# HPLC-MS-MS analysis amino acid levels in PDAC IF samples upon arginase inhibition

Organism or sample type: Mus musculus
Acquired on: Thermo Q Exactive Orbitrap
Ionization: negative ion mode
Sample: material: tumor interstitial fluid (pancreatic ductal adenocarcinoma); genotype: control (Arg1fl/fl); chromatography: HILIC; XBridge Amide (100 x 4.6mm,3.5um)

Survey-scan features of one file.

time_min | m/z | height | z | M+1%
6.72 | 235.9968 | 1.8e5 | - | -
6.72 | 348.0399 | 1.6e5 | - | -
6.72 | 251.0409 | 1.6e5 | - | -
6.72 | 116.9345 | 1.5e5 | - | -
6.72 | 382.0631 | 1.3e5 | - | -
6.72 | 364.0703 | 1.2e5 | - | -
6.72 | 250.0567 | 9.6e4 | - | -
6.72 | 253.0313 | 9.6e4 | - | -
6.72 | 158.1187 | 8.4e4 | - | -
6.72 | 352.0473 | 8.4e4 | - | -
6.72 | 237.9938 | 7.2e4 | - | -
6.72 | 280.0674 | 6.8e4 | - | -
6.72 | 382.0817 | 6.8e4 | - | -
6.72 | 154.0148 | 6.0e4 | - | -
6.72 | 209.3031 | 5.2e4 | - | -
6.72 | 148.0439 | 5.2e4 | - | -
6.72 | 118.0146 | 5.2e4 | - | -
6.72 | 231.0443 | 5.0e4 | - | -
6.72 | 208.6673 | 4.5e4 | - | -
6.72 | 396.9835 | 4.2e4 | - | -
6.72 | 368.9637 | 3.8e4 | - | -
6.72 | 246.9415 | 2.7e4 | - | -
6.72 | 104.0352 | 2.3e4 | - | -
6.72 | 228.8995 | 2.1e4 | - | -
6.74 | 254.0153 | 5.8e5 | - | -
6.74 | 102.0196 | 4.0e5 | - | -
6.74 | 364.0526 | 3.3e5 | 1 | 13
6.74 | 83.0142 | 3.1e5 | - | -
6.74 | 196.9859 | 1.9e5 | - | -
6.74 | 167.8776 | 1.4e5 | - | -
6.74 | 175.0248 | 1.4e5 | - | -
6.74 | 270.9860 | 1.3e5 | - | -
6.74 | 255.0122 | 9.5e4 | - | -
6.74 | 234.9758 | 8.6e4 | - | -
6.74 | 370.0579 | 6.5e4 | - | -
6.74 | 156.9840 | 6.3e4 | - | -
6.74 | 181.0119 | 6.2e4 | - | -
6.74 | 92.0476 | 5.3e4 | - | -
6.74 | 352.9897 | 4.4e4 | - | -
6.74 | 355.0675 | 4.4e4 | - | -
6.74 | 292.0310 | 3.3e4 | - | -
6.74 | 173.0703 | 3.1e4 | - | -
6.74 | 68.9982 | 2.9e4 | - | -
6.74 | 157.0435 | 2.3e4 | - | -
6.74 | 199.1339 | 2.1e4 | - | -
6.76 | 89.0222 | 1.4e5 | - | -
6.76 | 169.8776 | 1.3e5 | - | -
6.76 | 204.1005 | 1.2e5 | - | -
6.76 | 176.0387 | 9.9e4 | - | -
6.76 | 220.9957 | 7.0e4 | - | -
6.76 | 89.0152 | 5.4e4 | - | -
6.76 | 187.0015 | 5.0e4 | - | -
6.76 | 94.0298 | 4.9e4 | - | -
6.76 | 226.9551 | 4.5e4 | - | -
6.76 | 373.0782 | 4.4e4 | - | -
6.76 | 288.9969 | 3.8e4 | - | -
6.76 | 287.0023 | 3.6e4 | - | -
6.76 | 174.9926 | 3.4e4 | - | -
6.76 | 208.9496 | 3.4e4 | - | -
6.76 | 156.9678 | 3.3e4 | - | -
6.76 | 305.0127 | 3.0e4 | - | -
6.76 | 172.9990 | 2.9e4 | - | -
6.76 | 197.0931 | 2.9e4 | - | -
6.76 | 124.0016 | 2.5e4 | - | -
6.76 | 365.0663 | 2.4e4 | - | -
6.76 | 142.9796 | 2.3e4 | - | -
6.79 | 143.0210 | 1.1e5 | - | -
6.79 | 201.1132 | 8.0e4 | - | -
6.79 | 89.0019 | 6.8e4 | - | -
6.79 | 235.9735 | 5.6e4 | - | -
6.79 | 140.9719 | 4.7e4 | - | -
6.79 | 219.0075 | 3.5e4 | - | -
6.79 | 156.9381 | 2.8e4 | - | -
6.81 | 314.9801 | 1.6e5 | - | -
6.81 | 374.9926 | 4.2e4 | - | -
6.81 | 148.0616 | 3.6e4 | - | -
6.81 | 255.0189 | 3.2e4 | - | -
6.81 | 143.9914 | 2.9e4 | - | -
6.81 | 91.0506 | 2.3e4 | - | -
6.84 | 151.0612 | 2.6e5 | - | -
6.84 | 267.1084 | 1.5e5 | - | -
6.84 | 299.0065 | 1.3e5 | - | -
6.84 | 238.9937 | 1.2e5 | - | -
6.84 | 245.0301 | 1.1e5 | - | -
6.84 | 113.0357 | 1.0e5 | - | -
6.84 | 141.0224 | 1.0e5 | - | -
6.84 | 94.9807 | 7.0e4 | - | -
6.84 | 154.0576 | 6.1e4 | - | -
6.84 | 61.0202 | 4.8e4 | - | -
6.84 | 141.0631 | 4.3e4 | - | -
6.84 | 262.0565 | 4.1e4 | - | -
6.84 | 86.0000 | 3.4e4 | - | -
6.86 | 326.1108 | 3.6e5 | 1 | 13
6.86 | 134.0473 | 2.9e5 | - | -
6.86 | 302.0662 | 2.3e5 | 1 | 10
6.86 | 218.0064 | 1.9e5 | - | -
6.86 | 146.0281 | 1.6e5 | - | -
6.86 | 311.0523 | 1.0e5 | - | -
6.86 | 320.0447 | 7.4e4 | - | -
6.86 | 202.0721 | 6.7e4 | - | -
6.86 | 245.0124 | 5.8e4 | - | -
6.86 | 135.0657 | 5.0e4 | - | -
6.86 | 150.0351 | 5.0e4 | - | -
6.86 | 329.0630 | 4.5e4 | - | -
6.86 | 196.0409 | 4.3e4 | - | -
6.86 | 163.0613 | 4.0e4 | - | -
6.86 | 213.1497 | 3.1e4 | - | -
6.86 | 350.0552 | 3.0e4 | - | -
6.86 | 159.0856 | 2.7e4 | - | -
6.86 | 127.9969 | 2.3e4 | - | -
6.88 | 201.0256 | 3.9e5 | 1 | 15
6.88 | 238.0488 | 7.5e4 | - | -
6.88 | 266.0892 | 6.8e4 | - | -
6.88 | 135.0129 | 6.8e4 | - | -
6.88 | 138.0561 | 6.7e4 | - | -
6.88 | 340.0347 | 6.0e4 | - | -
6.88 | 321.1473 | 6.0e4 | - | -
6.88 | 120.0166 | 3.0e4 | - | -
6.88 | 171.0430 | 2.8e4 | - | -
6.88 | 358.0453 | 2.7e4 | - | -
6.88 | 203.0496 | 2.4e4 | - | -
6.88 | 283.0290 | 2.0e4 | - | -
6.91 | 217.0342 | 3.9e5 | 1 | 6
6.91 | 233.0081 | 3.6e5 | - | -
6.91 | 303.0833 | 2.9e5 | 1 | 11
6.91 | 295.0671 | 2.7e5 | - | -
6.91 | 309.0257 | 2.3e5 | - | -
6.91 | 277.0565 | 2.1e5 | - | -
6.91 | 196.0286 | 1.9e5 | - | -
6.91 | 293.0517 | 1.6e5 | - | -
6.91 | 195.0873 | 1.1e5 | - | -
6.91 | 306.0579 | 1.0e5 | - | -
6.91 | 141.0229 | 9.4e4 | - | -
6.91 | 309.0474 | 9.0e4 | - | -
6.91 | 178.0179 | 8.7e4 | - | -
6.91 | 379.1011 | 8.6e4 | - | -
6.91 | 147.0663 | 8.3e4 | - | -
6.91 | 315.0112 | 6.8e4 | - | -
6.91 | 190.0509 | 5.8e4 | - | -
6.91 | 290.9667 | 4.8e4 | - | -
6.91 | 338.0555 | 4.2e4 | - | -
6.91 | 93.0458 | 3.8e4 | - | -
6.91 | 330.9857 | 3.8e4 | - | -
6.91 | 341.0395 | 3.7e4 | - | -
6.91 | 138.9875 | 3.6e4 | - | -
6.91 | 306.9406 | 3.1e4 | - | -
6.91 | 127.0513 | 2.6e4 | - | -
6.91 | 140.0355 | 2.5e4 | - | -
6.91 | 157.0446 | 2.5e4 | - | -
6.91 | 121.0139 | 2.1e4 | - | -
6.93 | 136.0284 | 6.7e5 | 1 | 6
6.93 | 192.9899 | 2.4e5 | - | -
6.93 | 208.9642 | 2.1e5 | - | -
6.93 | 127.0014 | 1.6e5 | - | -
6.93 | 92.0255 | 9.9e4 | - | -
6.93 | 171.0275 | 8.2e4 | - | -
6.93 | 207.0510 | 7.7e4 | - | -
6.93 | 293.0202 | 7.5e4 | - | -
6.93 | 194.9868 | 7.2e4 | - | -
6.93 | 195.0525 | 5.4e4 | - | -
6.93 | 134.7051 | 4.4e4 | - | -
6.93 | 190.0181 | 2.8e4 | - | -
6.95 | 223.0201 | 2.1e5 | - | -
6.95 | 210.9611 | 8.7e4 | - | -
6.95 | 156.9843 | 6.6e4 | - | -
6.95 | 180.0879 | 3.4e4 | - | -
6.95 | 167.0350 | 2.1e4 | - | -
6.98 | 96.9696 | 6.3e5 | - | -
6.98 | 173.0056 | 5.5e5 | - | -
6.98 | 144.0666 | 4.7e5 | - | -
6.98 | 135.8948 | 4.5e5 | - | -
6.98 | 197.8079 | 2.9e5 | - | -
6.98 | 288.9223 | 2.5e5 | - | -
6.98 | 195.8109 | 2.3e5 | - | -
6.98 | 132.9004 | 2.2e5 | - | -
6.98 | 165.0194 | 2.1e5 | - | -
6.98 | 98.9667 | 1.9e5 | - | -
6.98 | 137.8918 | 1.6e5 | - | -
6.98 | 302.8991 | 1.6e5 | - | -
6.98 | 162.0231 | 1.5e5 | - | -
6.98 | 199.8049 | 1.5e5 | - | -
6.98 | 210.9905 | 1.4e5 | - | -
6.98 | 192.0337 | 1.0e5 | - | -
6.98 | 153.8685 | 8.8e4 | - | -
6.98 | 266.9221 | 8.2e4 | - | -
6.98 | 282.8962 | 7.7e4 | - | -
6.98 | 250.9484 | 5.5e4 | - | -
6.98 | 208.9039 | 5.3e4 | - | -
6.98 | 143.0064 | 4.9e4 | - | -
6.98 | 151.0070 | 4.7e4 | - | -
6.98 | 242.7901 | 4.6e4 | - | -
6.98 | 258.9918 | 3.7e4 | - | -
6.98 | 156.0052 | 3.7e4 | - | -
6.98 | 241.0304 | 3.1e4 | - | -
6.98 | 119.0252 | 2.9e4 | - | -
6.98 | 304.2364 | 2.4e4 | - | -
6.98 | 157.0053 | 2.2e4 | - | -
6.98 | 216.9934 | 1.8e4 | - | -
7.00 | 132.9465 | 4.3e5 | - | -
7.00 | 192.9586 | 4.1e5 | - | -
7.00 | 132.8679 | 4.1e5 | - | -
7.00 | 160.8421 | 2.7e5 | - | -
7.00 | 162.8391 | 2.7e5 | - | -
7.00 | 281.0542 | 2.5e5 | - | -
7.00 | 245.0069 | 2.5e5 | - | -
7.00 | 163.8403 | 2.3e5 | - | -
7.00 | 177.0405 | 2.3e5 | - | -
7.00 | 118.9695 | 2.3e5 | - | -
7.00 | 115.0037 | 2.2e5 | - | -
7.00 | 152.8838 | 1.9e5 | - | -
7.00 | 213.0171 | 1.7e5 | - | -
7.00 | 150.8868 | 1.6e5 | - | -
7.00 | 194.9556 | 1.3e5 | - | -
7.00 | 166.8607 | 1.3e5 | - | -
7.00 | 168.8578 | 1.3e5 | - | -
7.00 | 227.3559 | 1.2e5 | - | -
7.00 | 184.8317 | 1.2e5 | - | -
7.00 | 244.0227 | 1.0e5 | - | -
7.00 | 215.0146 | 9.8e4 | - | -
7.00 | 247.0039 | 9.0e4 | - | -
7.00 | 182.8345 | 8.9e4 | - | -
7.00 | 257.8191 | 8.9e4 | - | -
7.00 | 283.0517 | 8.8e4 | - | -
7.00 | 157.9081 | 8.1e4 | - | -
7.00 | 226.6355 | 8.1e4 | - | -
7.00 | 255.8218 | 7.0e4 | - | -
7.00 | 214.9966 | 6.5e4 | - | -
7.00 | 305.0547 | 6.5e4 | - | -
7.00 | 127.0037 | 6.0e4 | - | -
7.00 | 220.7991 | 4.5e4 | - | -
7.00 | 184.9860 | 4.2e4 | - | -
7.00 | 161.0093 | 3.9e4 | - | -
7.00 | 60.0199 | 3.5e4 | - | -
7.00 | 166.9838 | 3.3e4 | - | -
7.02 | 146.8668 | 4.2e5 | - | -
7.02 | 132.8864 | 2.9e5 | 1 | 12
7.02 | 168.9142 | 2.9e5 | - | -
7.02 | 210.9316 | 2.6e5 | - | -
7.02 | 164.8397 | 2.3e5 | - | -
7.02 | 165.8374 | 2.2e5 | - | -
7.02 | 112.8959 | 2.0e5 | - | -
7.02 | 96.9220 | 1.7e5 | - | -
7.02 | 148.8638 | 1.7e5 | - | -
7.02 | 152.0024 | 1.5e5 | - | -
7.02 | 220.9710 | 1.2e5 | - | -
7.02 | 209.9341 | 9.1e4 | - | -
7.02 | 152.9366 | 7.7e4 | - | -
7.02 | 154.9338 | 6.4e4 | - | -
7.02 | 180.0337 | 5.8e4 | - | -
7.02 | 167.8346 | 3.8e4 | - | -
7.02 | 226.6406 | 3.7e4 | - | -
7.02 | 176.8433 | 3.4e4 | - | -
7.02 | 88.9373 | 3.3e4 | - | -
7.02 | 232.9247 | 2.5e4 | - | -
7.02 | 187.0612 | 2.3e4 | - | -
7.05 | 144.8698 | 5.2e5 | - | -
7.05 | 332.9160 | 3.8e4 | - | -
7.05 | 160.0074 | 3.2e4 | - | -
7.05 | 172.9082 | 2.8e4 | - | -
7.07 | 330.9190 | 8.0e4 | - | -
7.07 | 126.9981 | 5.8e4 | - | -
7.07 | 276.9314 | 2.8e4 | - | -
7.07 | 241.1808 | 1.6e4 | - | -
7.10 | 72.9432 | 3.5e5 | - | -
7.10 | 148.0074 | 2.3e5 | - | -
7.10 | 70.0299 | 2.4e4 | - | -
7.15 | 91.9667 | 2.0e4 | - | -
7.18 | 94.9905 | 6.2e5 | - | -
7.18 | 72.9432 | 5.3e5 | - | -
7.18 | 140.9760 | 3.1e5 | - | -
7.18 | 142.9730 | 2.8e5 | - | -
7.18 | 87.9730 | 2.3e5 | - | -
7.18 | 195.9761 | 1.7e5 | - | -
7.18 | 89.9697 | 1.3e5 | - | -
7.18 | 193.9791 | 1.3e5 | - | -
7.18 | 197.9732 | 9.4e4 | - | -
7.18 | 74.9403 | 8.3e4 | - | -
7.18 | 144.9700 | 8.1e4 | - | -
7.18 | 123.9494 | 7.7e4 | - | -
7.18 | 125.9465 | 7.4e4 | - | -
7.18 | 126.9873 | 4.8e4 | - | -
7.18 | 108.9198 | 4.5e4 | - | -
7.18 | 106.9227 | 4.2e4 | - | -
7.18 | 391.9778 | 3.8e4 | - | -
7.18 | 330.4812 | 2.9e4 | - | -
7.18 | 301.9823 | 2.8e4 | - | -
7.18 | 125.9948 | 2.7e4 | - | -
7.18 | 328.4841 | 2.7e4 | - | -
7.18 | 78.9191 | 2.0e4 | - | -
7.20 | 128.0394 | 6.6e4 | - | -
7.20 | 319.2412 | 5.2e4 | - | -
7.20 | 365.2469 | 4.6e4 | - | -
7.20 | 395.2748 | 3.8e4 | - | -
7.20 | 108.0294 | 3.3e4 | - | -
7.20 | 104.0353 | 2.1e4 | - | -
7.20 | 80.9172 | 1.5e4 | - | -
7.23 | 158.0823 | 5.5e5 | 1 | 10
7.23 | 131.0350 | 4.6e5 | 1 | 5
7.23 | 102.0196 | 3.8e5 | - | -
7.23 | 96.9874 | 2.6e5 | - | -
7.23 | 164.0121 | 2.6e5 | - | -
7.23 | 159.0662 | 1.4e5 | - | -
7.23 | 393.2779 | 1.1e5 | - | -
7.23 | 134.0494 | 1.1e5 | - | -
7.23 | 83.0506 | 1.0e5 | - | -
7.23 | 128.0305 | 1.0e5 | - | -
7.23 | 131.0455 | 1.0e5 | - | -
7.23 | 198.9544 | 9.9e4 | - | -
7.23 | 252.9416 | 8.5e4 | - | -
7.23 | 166.0091 | 8.2e4 | - | -
7.23 | 132.0488 | 7.7e4 | - | -
7.23 | 86.0252 | 6.3e4 | - | -
7.23 | 174.9644 | 5.5e4 | - | -
7.23 | 128.0743 | 4.5e4 | - | -
7.23 | 82.9722 | 4.0e4 | - | -
7.23 | 90.0190 | 3.6e4 | - | -
7.23 | 127.9956 | 3.5e4 | - | -
7.23 | 110.9854 | 3.3e4 | - | -
7.23 | 201.1133 | 3.3e4 | - | -
7.23 | 254.9387 | 3.3e4 | - | -
7.23 | 140.0354 | 3.1e4 | - | -
7.23 | 206.0823 | 3.1e4 | - | -
7.23 | 169.0289 | 3.0e4 | - | -
7.23 | 197.9579 | 3.0e4 | - | -
7.23 | 171.0776 | 2.9e4 | - | -
7.23 | 163.0402 | 2.4e4 | - | -
7.26 | 114.0309 | 5.2e5 | - | -
7.26 | 130.9573 | 4.0e5 | - | -
7.26 | 88.0043 | 2.7e5 | - | -
7.26 | 162.8426 | 1.9e5 | - | -
7.26 | 132.9544 | 1.5e5 | - | -
7.26 | 82.9545 | 1.2e5 | - | -
7.26 | 128.0316 | 1.1e5 | - | -
7.26 | 143.0351 | 1.0e5 | - | -
7.26 | 128.0404 | 9.6e4 | - | -
7.26 | 130.0396 | 8.0e4 | - | -
7.26 | 286.9119 | 7.2e4 | - | -
7.26 | 143.0463 | 5.9e4 | - | -
7.26 | 117.0387 | 5.9e4 | - | -
7.28 | 173.0046 | 5.2e5 | - | -
7.28 | 85.0299 | 4.3e5 | - | -
7.28 | 229.0483 | 4.2e5 | - | -
7.28 | 136.0196 | 4.2e5 | - | -
7.28 | 155.0463 | 4.0e5 | - | -
7.28 | 147.0663 | 3.9e5 | - | -
7.28 | 148.9910 | 3.4e5 | - | -
7.28 | 169.9863 | 3.4e5 | - | -
7.28 | 195.0105 | 3.3e5 | - | -
7.28 | 187.0194 | 3.2e5 | - | -
7.28 | 163.8403 | 2.9e5 | - | -
7.28 | 139.9847 | 2.9e5 | - | -
7.28 | 165.8373 | 2.8e5 | - | -
7.28 | 225.0108 | 2.7e5 | - | -
7.28 | 187.0976 | 2.6e5 | - | -
7.28 | 220.9711 | 2.6e5 | - | -
7.28 | 217.0652 | 2.6e5 | - | -
7.28 | 283.0684 | 2.4e5 | - | -
7.28 | 163.0249 | 2.4e5 | - | -
7.28 | 250.9814 | 2.3e5 | - | -
7.28 | 130.0146 | 2.3e5 | - | -
7.28 | 162.8392 | 2.2e5 | - | -
7.28 | 244.0231 | 2.2e5 | - | -
7.28 | 134.8652 | 2.1e5 | - | -
7.28 | 231.0450 | 2.0e5 | - | -
7.28 | 268.0703 | 2.0e5 | - | -
7.28 | 175.0014 | 2.0e5 | - | -
7.28 | 160.8421 | 2.0e5 | - | -
7.28 | 183.0066 | 1.8e5 | - | -
7.28 | 165.0405 | 1.7e5 | - | -
7.28 | 209.9341 | 1.5e5 | - | -
7.28 | 158.0339 | 1.4e5 | - | -
7.28 | 188.0929 | 1.3e5 | - | -
7.28 | 230.9974 | 1.2e5 | - | -
7.28 | 148.0649 | 1.1e5 | - | -
7.28 | 194.9556 | 1.0e5 | - | -
7.28 | 166.9838 | 1.0e5 | - | -
7.28 | 182.8344 | 5.0e4 | - | -
7.28 | 184.0617 | 3.0e4 | - | -
7.30 | 217.0032 | 5.8e5 | - | -
7.30 | 165.0193 | 3.1e5 | - | -
7.30 | 239.0594 | 2.0e5 | - | -
7.30 | 118.0542 | 2.0e5 | - | -
7.30 | 156.0667 | 1.8e5 | - | -
7.30 | 222.9687 | 1.7e5 | - | -
7.30 | 252.9793 | 1.7e5 | - | -
7.30 | 210.0754 | 1.3e5 | - | -
7.30 | 125.8999 | 1.3e5 | - | -
7.30 | 256.2363 | 1.2e5 | - | -
7.30 | 245.0069 | 1.1e5 | - | -
7.30 | 132.9003 | 1.1e5 | - | -
7.30 | 179.0383 | 9.9e4 | - | -
7.30 | 247.0395 | 9.4e4 | - | -
7.30 | 133.0119 | 8.3e4 | - | -
7.30 | 122.0248 | 6.8e4 | - | -
7.30 | 139.0170 | 5.3e4 | - | -
7.32 | 155.0017 | 6.2e5 | - | -
7.32 | 206.0459 | 6.1e5 | - | -
7.32 | 188.9999 | 4.0e5 | - | -
7.32 | 281.2486 | 2.2e5 | - | -
7.32 | 417.3227 | 1.9e5 | - | -
